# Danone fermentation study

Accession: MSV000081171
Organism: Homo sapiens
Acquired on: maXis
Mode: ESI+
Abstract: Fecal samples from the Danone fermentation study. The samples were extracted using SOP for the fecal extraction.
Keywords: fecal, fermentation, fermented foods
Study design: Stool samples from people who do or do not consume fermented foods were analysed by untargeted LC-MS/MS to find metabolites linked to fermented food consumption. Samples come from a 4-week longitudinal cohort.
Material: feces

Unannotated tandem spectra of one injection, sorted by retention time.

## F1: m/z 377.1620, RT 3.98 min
[
160.9926 0.05
179.0022 0.06
197.0124 0.08
197.0835 0.06
215.0227 0.14
258.1023 1.00
259.1046 0.05
295.0840 0.06
313.0945 0.04
]

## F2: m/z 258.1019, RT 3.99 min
[
105.0346 0.36
160.9910 0.16
163.0748 0.29
178.9998 0.20
197.0116 0.33
197.0810 0.36
206.0877 0.20
209.0686 0.09
215.0236 0.49
258.1004 1.00
]

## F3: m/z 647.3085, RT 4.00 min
[
285.1242 0.25
297.1273 0.20
337.1054 0.77
339.1340 0.23
450.1956 0.26
491.2040 0.25
492.2076 0.25
615.2831 0.95
616.2864 0.24
647.3101 1.00
]

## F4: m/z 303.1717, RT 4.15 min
[
112.0727 0.06
123.0434 0.16
166.0861 0.09
213.1072 0.08
215.1193 0.08
243.1488 0.38
244.1546 0.12
285.1662 0.06
301.1504 0.06
303.1724 1.00
]

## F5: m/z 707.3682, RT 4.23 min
[
333.1884 0.16
337.1025 0.22
365.1321 0.66
567.7196 0.14
580.2678 0.16
582.2913 0.25
704.3825 0.15
705.3041 0.17
705.3638 0.36
707.3615 1.00
]

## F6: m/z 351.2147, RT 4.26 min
[
105.0790 0.08
153.0900 0.09
240.0932 0.08
270.1261 0.09
289.0733 0.06
297.0709 0.07
299.6854 0.07
333.1962 0.09
349.2014 0.29
351.2159 1.00
]

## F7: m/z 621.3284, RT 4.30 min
[
299.1363 0.20
337.1025 0.14
346.1884 0.19
348.2136 0.17
464.2147 0.44
465.2227 0.26
587.2931 0.13
589.2988 1.00
590.3047 0.38
591.2997 0.13
]

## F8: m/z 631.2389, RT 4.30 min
[
227.0837 0.20
241.0990 0.12
337.1053 0.20
345.0984 0.10
345.1410 1.00
346.1426 0.19
365.1280 0.09
629.2549 0.09
629.3598 0.10
631.2413 0.38
]

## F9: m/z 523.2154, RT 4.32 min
[
117.0691 0.14
159.1183 0.11
197.0148 0.13
463.1992 0.41
464.2004 0.16
520.3054 0.15
520.3306 0.22
521.2904 0.17
521.3427 0.26
523.2181 1.00
]

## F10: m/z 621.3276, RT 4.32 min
[
299.1422 0.56
301.1537 0.56
346.1938 0.55
348.2043 0.30
464.2231 0.30
465.2284 0.26
494.2321 0.31
587.2888 0.89
589.3003 1.00
590.3077 0.67
]

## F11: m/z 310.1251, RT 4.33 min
[
100.0211 0.23
116.0170 0.37
118.0330 0.26
166.9569 1.00
184.9662 0.12
254.0596 0.16
279.0820 0.09
293.2112 0.09
308.1809 0.10
310.1246 0.32
]

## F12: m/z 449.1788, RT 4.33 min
[
213.1641 0.06
397.3039 0.11
413.3004 0.11
414.2975 0.08
415.3166 0.12
431.3152 0.06
433.3351 0.07
447.2335 0.07
447.2776 0.12
449.1812 1.00
]

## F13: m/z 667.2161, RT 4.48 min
[
337.1032 0.47
338.1084 0.18
353.1016 1.00
354.1040 0.16
355.1079 0.03
]

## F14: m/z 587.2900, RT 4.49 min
[
216.1281 0.06
227.1332 0.07
299.1370 0.51
337.1048 0.09
353.0966 0.10
463.1964 0.07
584.2375 0.26
585.2498 0.08
585.3472 0.07
587.2866 1.00
]

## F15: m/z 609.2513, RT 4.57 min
[
261.1114 0.13
293.1737 0.09
337.1062 0.09
353.1073 0.10
429.1879 0.08
489.2098 0.15
549.2329 0.16
607.3386 0.08
607.3992 0.16
609.2580 1.00
]

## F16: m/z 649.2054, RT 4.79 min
[
149.0601 0.04
335.0876 0.14
335.2231 0.04
336.0919 0.04
337.1044 1.00
338.1069 0.16
339.1077 0.04
]

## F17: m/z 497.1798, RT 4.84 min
[
155.1114 0.04
261.1100 0.11
271.1454 0.05
289.1429 0.05
414.1604 0.04
477.3554 0.05
494.2627 0.05
495.1963 0.04
495.3055 0.09
497.1817 1.00
]

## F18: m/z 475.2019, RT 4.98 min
[
89.0607 0.34
105.0328 0.17
117.0929 0.30
149.0589 0.33
163.0751 1.00
164.0762 0.18
295.1140 0.23
413.2655 0.30
415.1901 0.22
473.2782 0.24
]

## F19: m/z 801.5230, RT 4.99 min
[
411.2509 1.00
412.2542 0.27
413.2654 0.21
414.2693 0.05
799.5134 0.06
801.5272 0.04
]

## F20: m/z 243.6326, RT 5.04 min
[
85.1033 0.59
107.0846 0.32
135.1156 0.36
175.0275 0.33
185.1035 0.42
197.0969 0.41
223.0984 0.39
223.1193 0.61
232.1216 1.00
241.1320 0.35
]

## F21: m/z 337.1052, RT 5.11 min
[
114.0960 0.01
204.0920 0.01
215.0238 0.01
266.1195 0.01
281.0927 0.01
302.2643 0.01
317.2161 0.01
334.6660 0.01
335.2184 0.20
337.1060 1.00
]

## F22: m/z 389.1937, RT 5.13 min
[
147.1175 0.20
187.1498 0.09
213.1662 0.14
307.2429 0.12
309.2586 0.22
325.2492 0.28
371.2594 0.50
372.2585 0.11
387.2683 0.14
389.1969 1.00
]

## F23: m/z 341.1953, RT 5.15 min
[
105.0343 0.06
120.9191 0.04
149.0580 0.05
163.0757 0.71
164.0832 0.07
201.1563 0.04
285.1283 0.04
325.2546 0.04
339.1082 0.08
341.1922 1.00
]

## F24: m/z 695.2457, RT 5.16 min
[
335.2191 0.07
337.1035 0.31
337.2398 0.04
338.1080 0.03
341.1902 0.07
381.1328 1.00
382.1356 0.20
383.1362 0.03
693.4427 0.04
]

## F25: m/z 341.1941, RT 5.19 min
[
105.0365 0.28
145.1019 0.07
149.1306 0.08
163.0769 1.00
197.1242 0.08
300.9010 0.08
339.1105 0.29
339.1692 0.08
339.2505 0.29
341.1941 0.84
]

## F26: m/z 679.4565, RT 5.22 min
[
337.1058 0.40
338.1024 0.05
339.1176 0.05
365.0915 0.04
365.1361 1.00
365.2286 0.04
366.1387 0.18
367.1335 0.03
677.3594 0.05
679.4611 0.78
]

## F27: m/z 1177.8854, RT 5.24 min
[
339.2689 0.06
357.2792 1.00
358.2827 0.26
359.2864 0.03
375.2898 0.14
376.2930 0.03
785.5929 0.37
786.5962 0.18
787.6007 0.05
]

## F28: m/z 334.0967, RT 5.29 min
[
105.0335 0.12
149.0596 1.00
150.0631 0.14
334.0978 0.24
]

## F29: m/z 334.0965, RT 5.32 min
[
105.0336 0.12
149.0597 1.00
150.0632 0.15
179.0016 0.03
197.0127 0.03
215.0232 0.05
334.0970 0.33
]

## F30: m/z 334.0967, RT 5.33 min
[
105.0334 0.11
149.0598 1.00
150.0628 0.13
215.0236 0.05
334.0969 0.41
]

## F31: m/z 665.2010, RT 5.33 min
[
149.0609 0.04
337.1056 1.00
338.1066 0.16
351.0844 0.06
351.1264 0.05
353.0790 0.25
354.0912 0.05
355.2174 0.06
373.2262 0.07
391.2321 0.03
]

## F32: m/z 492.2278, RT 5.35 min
[
105.0336 0.07
149.0596 0.17
179.0018 0.05
197.0116 0.08
215.0222 0.05
334.0969 1.00
335.1000 0.10
371.0830 0.03
389.0896 0.03
475.1062 0.10
]

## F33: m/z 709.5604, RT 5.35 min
[
149.0595 1.00
150.0631 0.11
281.2467 0.11
299.2573 0.09
315.1239 0.12
316.1314 0.04
317.2680 0.05
357.2768 0.08
417.0822 0.04
]

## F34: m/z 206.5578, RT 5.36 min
[
105.0343 1.00
148.0861 0.23
154.8586 0.10
160.9890 0.09
165.1127 0.19
179.0018 0.31
180.0051 0.08
195.0441 0.10
197.0128 0.28
204.0518 0.12
]

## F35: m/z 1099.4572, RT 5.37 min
[
181.1036 0.03
417.2429 0.04
799.3458 0.06
859.3826 0.05
919.3876 0.07
979.4099 0.07
1039.4333 0.14
1040.4302 0.03
1095.4939 0.03
1099.4557 1.00
]

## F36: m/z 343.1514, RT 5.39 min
[
105.0324 0.48
149.0580 0.26
150.9865 0.05
163.0748 1.00
164.0810 0.11
173.1164 0.05
197.0120 0.06
283.0265 0.20
341.1910 0.07
343.1516 0.22
]

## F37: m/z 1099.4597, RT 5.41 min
[
799.3510 0.05
859.3731 0.05
919.3909 0.07
920.3996 0.04
979.4150 0.08
980.4136 0.04
1039.4341 0.08
1040.4637 0.05
1041.4478 0.03
1099.4561 1.00
]

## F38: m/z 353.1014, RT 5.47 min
[
81.0696 0.08
99.0815 0.08
149.0590 0.05
180.0616 0.05
233.0775 0.99
234.0840 0.15
261.2366 0.06
351.2094 0.06
351.2481 0.13
353.1005 1.00
]

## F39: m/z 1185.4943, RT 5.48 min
[
765.3455 0.06
886.3884 0.03
945.4066 0.05
1005.4296 0.07
1006.4314 0.05
1065.4534 0.06
1066.4497 0.05
1125.4761 0.14
1126.4928 0.09
1185.4926 1.00
]

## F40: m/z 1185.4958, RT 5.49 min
[
705.3213 0.05
825.3671 0.05
945.4033 0.07
946.4216 0.05
1005.4126 0.08
1065.4519 0.11
1066.4570 0.10
1125.4767 0.17
1126.4725 0.07
1185.4966 1.00
]

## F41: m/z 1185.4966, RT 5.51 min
[
503.2824 0.04
885.3925 0.03
945.4137 0.05
1005.4248 0.09
1006.4366 0.03
1065.4491 0.13
1066.4547 0.08
1125.4789 0.18
1126.4825 0.10
1185.4937 1.00
]

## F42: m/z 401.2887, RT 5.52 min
[
163.0758 0.18
189.1676 0.07
345.1568 0.07
365.2648 0.10
383.3324 0.22
399.0746 0.07
399.2201 0.12
399.2609 0.08
399.3099 0.16
401.2896 1.00
]

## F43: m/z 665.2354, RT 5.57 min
[
337.1051 0.43
338.1101 0.09
351.1201 1.00
352.1233 0.20
353.1286 0.03
]

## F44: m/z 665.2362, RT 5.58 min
[
337.1041 0.44
338.1064 0.10
351.1206 1.00
352.1245 0.23
353.1268 0.04
]

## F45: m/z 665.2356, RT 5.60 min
[
335.1262 0.03
337.1043 0.78
338.1081 0.14
351.1209 1.00
352.1233 0.20
353.1252 0.04
]

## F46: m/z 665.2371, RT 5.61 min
[
335.1230 0.03
337.1060 0.75
338.1084 0.18
351.1208 1.00
352.1242 0.23
]

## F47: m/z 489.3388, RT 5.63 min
[
105.0347 0.03
147.0810 0.03
170.0782 0.03
285.2461 0.03
469.3268 0.03
474.3608 0.03
486.2544 0.04
487.2540 0.03
487.3223 0.06
489.3385 1.00
]

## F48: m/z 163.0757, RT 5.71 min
[
105.0343 0.75
163.0755 1.00
]

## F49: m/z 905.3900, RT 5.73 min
[
169.0905 0.09
291.1066 0.08
347.1882 0.07
425.2310 0.09
497.3316 0.07
631.0395 0.07
754.8417 0.07
845.3561 0.13
846.3723 0.08
905.3911 1.00
]

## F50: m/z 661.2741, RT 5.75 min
[
291.0968 0.10
337.1037 0.24
338.1061 0.09
343.2252 0.10
344.2311 0.05
345.1827 0.09
347.1610 1.00
348.1647 0.18
365.1361 0.08
659.4174 0.05
]

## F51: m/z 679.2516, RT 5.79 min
[
337.1045 1.00
338.1075 0.21
365.1355 0.67
366.1398 0.12
]

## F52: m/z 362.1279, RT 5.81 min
[
105.0333 0.30
163.0753 1.00
164.0797 0.16
215.0229 0.03
362.1281 0.24
]

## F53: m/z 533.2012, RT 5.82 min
[
105.0329 0.11
163.0752 0.12
197.0119 0.04
362.1274 1.00
363.1309 0.10
503.1383 0.19
504.1404 0.06
]

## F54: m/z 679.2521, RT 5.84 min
[
337.1046 1.00
338.1080 0.18
339.1117 0.04
365.1356 0.60
366.1407 0.12
]

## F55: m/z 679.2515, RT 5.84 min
[
337.1048 1.00
338.1082 0.23
365.1365 0.62
366.1389 0.13
676.4066 0.05
]

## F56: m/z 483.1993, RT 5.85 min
[
89.0584 0.06
233.0728 0.05
339.2993 0.05
458.9269 0.04
480.2032 0.09
480.3113 0.05
481.2202 0.19
481.2837 0.12
481.3426 0.07
483.1982 1.00
]

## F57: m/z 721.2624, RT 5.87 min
[
163.0753 0.17
365.0683 0.03
365.1358 1.00
366.1390 0.24
367.1437 0.04
379.1161 0.58
380.1209 0.09
]

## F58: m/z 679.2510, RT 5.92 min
[
337.1047 0.54
338.1080 0.11
365.1363 1.00
366.1403 0.17
367.1423 0.04
]

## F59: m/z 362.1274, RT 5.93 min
[
105.0332 0.24
163.0751 1.00
164.0779 0.13
362.1278 0.18
]

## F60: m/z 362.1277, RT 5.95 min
[
105.0334 0.23
163.0753 1.00
164.0786 0.15
301.1098 0.03
362.1278 0.11
]

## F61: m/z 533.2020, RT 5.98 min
[
105.0337 0.14
163.0756 0.26
197.0124 0.05
215.0235 0.05
362.1284 1.00
363.1315 0.10
399.1111 0.08
503.1390 0.14
504.1410 0.05
521.1476 0.05
]

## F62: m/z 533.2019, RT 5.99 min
[
105.0334 0.11
149.0599 0.04
163.0757 0.21
197.0144 0.04
215.0234 0.04
362.1285 1.00
363.1315 0.12
399.1123 0.08
503.1396 0.14
504.1428 0.05
]

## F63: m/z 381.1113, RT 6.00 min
[
98.0707 0.08
105.0337 0.13
161.1379 0.10
163.0765 0.16
189.7712 0.09
191.1817 0.08
201.1210 0.07
225.1516 0.09
232.2018 0.09
381.1134 1.00
]

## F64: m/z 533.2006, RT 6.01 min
[
105.0335 0.09
163.0757 0.15
197.0127 0.05
215.0227 0.05
301.1100 0.05
362.1288 1.00
363.1312 0.12
399.1109 0.08
503.1382 0.15
521.1474 0.05
]

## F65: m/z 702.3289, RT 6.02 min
[
163.0756 0.30
164.0793 0.03
343.1550 0.12
365.1369 1.00
366.1399 0.03
]

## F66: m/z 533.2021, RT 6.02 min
[
105.0336 0.10
163.0754 0.16
215.0236 0.04
301.1101 0.05
362.1287 1.00
363.1317 0.11
399.1121 0.09
503.1394 0.13
504.1442 0.05
521.1478 0.06
]

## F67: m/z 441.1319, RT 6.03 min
[
101.0707 0.20
105.0328 0.11
163.0751 1.00
164.0780 0.09
]

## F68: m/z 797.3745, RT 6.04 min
[
133.0864 0.07
365.1361 0.62
366.1414 0.11
455.2277 1.00
456.2312 0.28
457.2281 0.04
793.4791 0.30
793.9736 0.39
794.4841 0.24
794.9771 0.09
]

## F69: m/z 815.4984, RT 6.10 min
[
89.0601 0.09
133.0869 0.12
177.1134 0.07
221.1397 0.04
247.2058 0.04
291.2321 0.06
812.4855 0.04
813.0122 0.49
813.5148 0.43
815.4907 1.00
]

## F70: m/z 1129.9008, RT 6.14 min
[
195.1385 0.05
249.1856 0.05
323.2737 0.06
341.2842 0.12
359.2950 1.00
360.2985 0.25
735.5932 0.07
753.6035 0.31
754.6068 0.16
755.6101 0.05
]

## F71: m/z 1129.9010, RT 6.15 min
[
195.1381 0.05
323.2744 0.05
341.2844 0.10
359.2948 1.00
360.2980 0.25
735.5921 0.09
736.5963 0.05
753.6034 0.46
754.6075 0.24
755.6100 0.06
]

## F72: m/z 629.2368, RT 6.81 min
[
89.0615 0.10
145.1014 0.05
261.1103 0.22
338.1084 0.14
409.1271 0.15
446.3734 0.06
507.2012 0.09
575.4197 0.08
611.4702 0.08
629.2373 1.00
]

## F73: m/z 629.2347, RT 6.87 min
[
133.0841 0.04
261.1106 0.14
262.1116 0.03
287.0862 0.03
409.1267 0.15
410.1250 0.04
507.1985 0.08
508.2021 0.03
627.4354 0.03
629.2374 1.00
]

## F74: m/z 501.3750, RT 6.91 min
[
79.0568 0.01
166.0925 0.01
275.8263 0.01
395.2207 0.01
401.1705 0.02
485.3494 0.01
498.3486 0.02
499.2872 0.01
499.3760 0.29
501.3760 1.00
]

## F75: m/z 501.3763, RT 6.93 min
[
115.0727 0.01
117.0916 0.01
131.0840 0.02
165.0859 0.01
253.0149 0.01
485.3600 0.01
498.9272 0.01
499.2897 0.01
499.3747 0.17
501.3777 1.00
]

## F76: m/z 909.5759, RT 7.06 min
[
321.2496 0.09
820.4217 0.09
863.5577 0.11
905.4847 0.21
905.6144 0.12
906.0098 0.09
906.6193 0.10
907.5479 0.15
907.6083 0.14
909.5824 1.00
]

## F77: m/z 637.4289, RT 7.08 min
[
214.1140 0.06
325.2032 0.31
337.1080 0.32
338.1097 0.11
633.4609 0.26
634.3562 0.08
634.4179 0.26
634.4623 0.99
635.4576 0.26
637.4313 1.00
]

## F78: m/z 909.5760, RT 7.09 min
[
87.0436 0.12
748.4909 0.10
863.5610 0.12
905.5048 0.14
905.6162 0.15
906.6151 0.11
907.0008 0.09
907.5467 0.15
907.6330 0.11
909.5776 1.00
]

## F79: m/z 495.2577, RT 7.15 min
[
89.0588 0.08
101.0587 0.05
147.1088 0.04
283.1726 0.08
439.1929 0.06
475.2966 0.05
479.3939 0.12
480.3879 0.04
493.3371 0.19
495.2549 1.00
]

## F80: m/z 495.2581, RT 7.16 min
[
101.0581 0.05
133.0865 0.07
251.0428 0.03
283.1715 0.05
307.0937 0.03
383.1281 0.06
439.1888 0.04
441.2127 0.04
493.3285 0.12
495.2583 1.00
]

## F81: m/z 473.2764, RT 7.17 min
[
113.0243 0.30
231.0140 0.24
251.0478 0.91
287.0769 0.28
307.1065 0.73
315.1435 0.42
343.1398 0.27
363.1731 0.63
419.2302 0.98
471.3284 1.00
]

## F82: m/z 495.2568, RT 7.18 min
[
101.0625 0.08
133.0903 0.04
155.0110 0.04
385.1436 0.08
419.2244 0.07
439.1955 0.05
441.2180 0.16
493.2191 0.05
493.3385 0.16
495.2574 1.00
]

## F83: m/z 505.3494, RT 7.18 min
[
126.1014 0.02
170.0890 0.02
256.2633 0.02
343.3324 0.02
365.1339 0.03
502.3398 0.03
502.3766 0.07
503.2631 0.03
503.3178 0.04
505.3508 1.00
]

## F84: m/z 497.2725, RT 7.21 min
[
365.1940 0.08
385.1476 0.05
393.1935 0.06
441.2151 0.17
442.2147 0.05
494.5677 0.18
495.2562 0.26
495.3316 0.08
495.5648 0.05
497.2727 1.00
]

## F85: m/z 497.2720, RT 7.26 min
[
89.0600 0.03
385.1432 0.05
441.2138 0.11
442.2182 0.03
494.5665 0.12
495.2516 0.04
495.3210 0.03
495.3656 0.04
495.5675 0.07
497.2724 1.00
]

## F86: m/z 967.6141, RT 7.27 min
[
397.0612 0.07
509.3479 0.11
615.4069 0.10
760.1218 0.08
921.6184 0.13
922.6588 0.08
963.6177 0.08
963.6827 0.13
965.6851 0.08
967.6187 1.00
]

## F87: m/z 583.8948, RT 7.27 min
[
133.0889 0.12
175.0749 0.13
175.1357 0.13
215.1423 0.17
323.0655 0.10
563.3727 0.14
567.4548 0.12
581.3411 0.11
581.4100 0.19
583.8945 1.00
]

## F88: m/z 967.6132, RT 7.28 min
[
429.1790 0.06
499.3914 0.07
922.6000 0.07
963.5552 0.06
963.6635 0.14
964.6133 0.09
965.4950 0.10
965.5844 0.09
965.7451 0.07
967.6135 1.00
]

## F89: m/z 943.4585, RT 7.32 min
[
179.0655 0.03
259.0338 0.07
315.0983 0.12
481.2764 0.05
527.2365 0.05
601.2271 0.04
601.3121 1.00
602.3138 0.28
603.3176 0.07
]

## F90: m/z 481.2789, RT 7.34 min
[
87.0452 0.03
207.1091 0.02
235.8464 0.02
339.1639 0.02
425.2112 0.04
425.3422 0.03
443.3597 0.04
453.7595 0.02
479.3440 0.05
481.2801 1.00
]

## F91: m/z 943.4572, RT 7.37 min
[
259.0365 0.07
315.0955 0.11
443.1841 0.05
481.2740 0.11
483.3815 0.08
485.3573 0.22
486.3644 0.11
601.3097 1.00
602.3129 0.31
603.3167 0.06
]

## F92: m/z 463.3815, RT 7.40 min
[
81.0728 0.09
135.1180 0.09
149.1300 0.08
165.0915 0.58
166.0925 0.12
205.1193 0.11
399.3315 0.08
427.3577 1.00
428.3623 0.39
445.3623 0.09
]

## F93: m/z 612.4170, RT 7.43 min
[
117.0917 0.04
175.1349 0.04
215.1416 0.05
233.1747 0.04
244.1646 0.05
269.1336 0.05
313.2062 0.04
315.0992 0.06
595.3170 0.04
612.4168 1.00
]

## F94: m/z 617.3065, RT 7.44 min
[
179.0668 0.06
269.1365 0.09
275.0295 0.05
315.1054 0.06
331.0894 0.05
561.2562 0.06
613.9190 0.07
614.4171 0.06
615.4413 0.06
617.3079 1.00
]

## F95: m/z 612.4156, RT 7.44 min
[
117.0885 0.05
175.1370 0.08
315.0963 0.06
389.2479 0.04
447.3002 0.04
595.3217 0.04
596.3301 0.08
609.3337 0.07
609.4021 0.07
612.4176 1.00
]

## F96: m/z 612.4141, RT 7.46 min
[
209.0560 0.05
259.0343 0.04
269.1341 0.04
418.2459 0.04
595.3239 0.05
609.3401 0.12
609.9551 0.04
610.3370 0.05
610.4391 0.04
612.4127 1.00
]

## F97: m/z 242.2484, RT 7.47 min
[
84.0809 0.11
85.1003 0.03
106.0338 0.03
152.9857 0.03
155.9810 0.03
172.1676 0.04
224.2334 0.03
242.2503 1.00
]

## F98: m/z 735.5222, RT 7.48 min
[
337.1065 0.10
339.1075 0.11
419.3120 0.15
727.0074 0.10
727.4800 0.09
732.4572 0.17
733.4174 0.11
733.4567 0.19
733.5136 0.13
735.5269 1.00
]

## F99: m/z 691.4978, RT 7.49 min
[
245.2005 0.05
337.1046 0.37
338.1095 0.04
430.2519 0.04
683.4794 0.04
688.5431 0.06
689.3711 0.05
689.4601 0.09
689.9109 0.05
691.4955 1.00
]

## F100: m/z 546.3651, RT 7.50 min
[
177.0549 0.30
179.0691 0.21
223.0602 0.51
241.0697 0.17
251.0549 0.63
307.1121 0.13
325.1267 0.43
381.1895 1.00
382.1919 0.15
455.2656 0.56
]

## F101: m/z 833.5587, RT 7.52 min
[
203.1329 0.05
304.3011 0.05
309.2788 0.07
310.2726 0.08
829.5432 0.05
830.5598 0.07
830.6107 0.06
831.5432 0.07
831.5773 0.06
833.5573 1.00
]

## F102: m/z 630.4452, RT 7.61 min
[
117.0918 1.00
175.1352 0.36
186.1244 0.35
215.1428 0.24
233.1738 0.34
273.1878 0.22
309.2825 0.13
505.3326 0.11
627.4210 0.22
628.4597 0.12
]

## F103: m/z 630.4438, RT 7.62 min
[
81.0300 0.36
117.0892 0.96
175.1341 0.62
186.1239 1.00
244.1708 0.24
273.1839 0.33
445.3125 0.21
619.3932 0.35
627.4180 0.24
627.4543 0.26
]

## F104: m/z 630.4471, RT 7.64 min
[
117.0898 1.00
175.1323 0.60
186.1274 0.58
215.1423 0.49
233.1774 0.24
244.1679 0.33
447.2919 0.20
505.3532 0.16
619.3918 0.44
619.9010 0.40
]

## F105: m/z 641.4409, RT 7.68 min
[
87.0427 0.05
117.0927 0.10
133.0854 0.06
157.1056 0.06
215.1456 0.09
325.1985 0.09
337.1089 0.05
389.2609 0.05
639.4499 0.09
641.4343 1.00
]

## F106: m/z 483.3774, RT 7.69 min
[
125.0933 0.02
189.1228 0.02
480.3497 0.03
480.5534 0.09
481.2739 0.04
481.3580 0.59
481.5544 0.06
483.3788 1.00
]

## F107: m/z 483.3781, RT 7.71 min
[
97.1010 0.01
137.1337 0.01
189.1038 0.01
227.1290 0.02
239.2357 0.02
460.1982 0.01
480.5503 0.06
481.3657 0.22
481.5528 0.02
483.3794 1.00
]

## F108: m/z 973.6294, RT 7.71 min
[
411.1378 0.07
445.3099 0.10
489.3448 0.08
511.3252 0.08
523.3634 0.12
577.3882 0.18
705.5703 0.07
969.6353 0.11
970.6820 0.09
973.6154 1.00
]

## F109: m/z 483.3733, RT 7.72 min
[
97.1015 0.02
125.0946 0.04
189.1066 0.02
191.1842 0.02
227.1245 0.02
313.2722 0.02
480.5488 0.04
481.3662 0.35
481.5485 0.03
483.3774 1.00
]

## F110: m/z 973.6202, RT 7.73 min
[
323.0872 0.13
489.3482 0.10
499.1940 0.07
533.3676 0.09
577.3963 0.13
952.6407 0.07
969.6558 0.11
971.6266 0.07
971.6498 0.08
973.6232 1.00
]

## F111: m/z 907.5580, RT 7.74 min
[
167.1117 0.04
429.2098 0.04
459.2072 0.04
470.2192 0.03
579.3759 0.03
732.5381 0.03
902.9986 0.03
904.6453 0.05
905.6270 0.11
907.5528 1.00
]

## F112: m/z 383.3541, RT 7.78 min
[
99.1202 0.08
109.1005 1.00
127.1134 0.44
173.1248 0.10
205.2016 0.11
265.2462 0.10
297.2729 0.09
365.3535 0.09
366.3475 0.10
381.1281 0.11
]

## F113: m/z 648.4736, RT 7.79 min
[
87.0449 0.10
117.0915 0.27
175.1333 0.25
176.1354 0.08
204.1502 0.10
233.1767 0.11
337.1058 1.00
338.1137 0.11
645.4503 0.09
646.4479 0.09
]

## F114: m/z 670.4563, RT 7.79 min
[
81.0305 0.06
117.0916 0.14
175.1320 0.06
365.1386 0.08
667.3713 0.07
667.4672 0.12
667.5325 0.13
667.9832 0.20
668.4858 0.20
670.4581 1.00
]

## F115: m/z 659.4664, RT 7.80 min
[
81.0309 0.29
117.0905 1.00
175.1354 0.50
186.1253 0.56
215.1299 0.26
215.1489 0.29
233.1739 0.35
244.1664 0.31
273.1845 0.29
291.2182 0.36
]

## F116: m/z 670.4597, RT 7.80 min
[
81.0318 0.08
117.0874 0.06
125.0005 0.05
175.1338 0.10
331.2336 0.06
667.4514 0.06
667.5128 0.17
667.9773 0.09
668.5198 0.15
670.4582 1.00
]

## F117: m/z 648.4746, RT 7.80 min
[
99.0812 0.17
117.0911 0.61
137.1094 0.11
166.1272 0.23
175.1334 0.82
233.1744 0.26
262.1945 0.12
262.7126 0.13
337.1049 1.00
338.1101 0.15
]

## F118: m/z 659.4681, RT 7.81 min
[
81.0307 0.40
117.0899 1.00
175.1333 0.99
186.1288 0.58
215.1450 0.80
233.1735 0.39
244.1687 0.35
273.1907 0.25
389.2548 0.25
447.2952 0.33
]
